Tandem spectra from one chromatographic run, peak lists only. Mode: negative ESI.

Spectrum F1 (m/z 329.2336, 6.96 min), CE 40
mz = [90.9331, 146.9230, 240.9884, 261.0003, 268.9884, 288.9889, 300.9949, 308.9962, 311.2267, 329.2338]
intensity = [81, 92, 335, 105, 389, 474, 95, 480, 78, 999]

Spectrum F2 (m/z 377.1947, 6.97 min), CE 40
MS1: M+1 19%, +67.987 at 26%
mz = [104.9528, 197.1175, 273.1476, 290.9866, 291.2013, 301.0010, 309.2072, 331.1900, 336.9993, 356.9877]
intensity = [454, 338, 910, 424, 202, 243, 999, 304, 285, 495]

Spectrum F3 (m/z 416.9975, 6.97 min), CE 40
mz = [215.8399, 240.9918, 288.9934, 290.9851, 300.9925, 308.9984, 336.9971, 356.9939, 376.9941, 396.9992]
intensity = [999, 232, 266, 638, 367, 223, 288, 650, 840, 950]

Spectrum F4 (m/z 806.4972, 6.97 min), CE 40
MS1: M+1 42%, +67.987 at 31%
mz = [73.0606, 157.1627, 249.1245, 300.9710]
intensity = [285, 272, 293, 999]

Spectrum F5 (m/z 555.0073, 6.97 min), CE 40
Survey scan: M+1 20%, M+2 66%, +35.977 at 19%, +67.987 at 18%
mz = [98.0243, 300.9869, 451.4106, 475.0072, 514.9994, 551.2090, 555.0059]
intensity = [116, 999, 124, 144, 180, 149, 321]

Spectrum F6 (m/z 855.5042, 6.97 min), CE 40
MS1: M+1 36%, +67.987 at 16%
mz = [78.9585, 261.9818, 279.2363, 300.9885]
intensity = [406, 312, 453, 999]

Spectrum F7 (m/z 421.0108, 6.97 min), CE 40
mz = [148.9561, 216.9458, 284.9331, 314.9922, 340.9920, 352.9896, 361.0057, 380.9895, 400.9978, 421.0049]
intensity = [649, 264, 361, 222, 210, 224, 260, 282, 390, 999]

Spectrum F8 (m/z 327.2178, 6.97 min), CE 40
mz = [102.9478, 125.0975, 146.9375, 171.1037, 190.9282, 240.9900, 278.9900, 300.9805, 306.9870, 327.2188]
intensity = [556, 243, 622, 214, 416, 372, 283, 226, 546, 999]

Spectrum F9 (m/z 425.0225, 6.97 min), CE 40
mz = [174.9570, 276.9908, 288.9408, 290.9893, 300.9805, 324.9959, 344.9987, 364.9927, 384.9894, 404.9944]
intensity = [310, 227, 456, 334, 648, 329, 376, 999, 943, 899]

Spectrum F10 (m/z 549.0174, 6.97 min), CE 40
mz = [103.9328, 109.9861, 112.9855, 136.0113, 300.9642, 301.0080, 428.8376, 509.0101, 529.0226, 549.0192]
intensity = [273, 279, 313, 297, 469, 577, 315, 509, 359, 999]

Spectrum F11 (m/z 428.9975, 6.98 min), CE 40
mz = [89.0238, 157.0128, 290.9897, 292.9894, 302.9904, 340.9886, 368.9889, 388.9942, 408.9993, 429.0032]
intensity = [200, 199, 172, 108, 199, 206, 307, 320, 405, 999]

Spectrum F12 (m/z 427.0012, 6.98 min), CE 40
mz = [112.9844, 154.9743, 222.9633, 290.9536, 290.9884, 300.9780, 366.9924, 386.9973, 406.9919, 426.9980]
intensity = [575, 170, 295, 136, 164, 150, 163, 302, 254, 999]

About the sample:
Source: Triticum aestivum
Mass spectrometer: Thermo Q Exactive HF-X Orbitrap
Sample: strain: Zhengmai 7698; material: grain; extract: 80% methanol; method: negative polarity, C18; sample source: wheat grains; chromatography: Reversed phase; Thermo Hypersil GOLD C18 (100 x 2.1mm, 1.9um)
Data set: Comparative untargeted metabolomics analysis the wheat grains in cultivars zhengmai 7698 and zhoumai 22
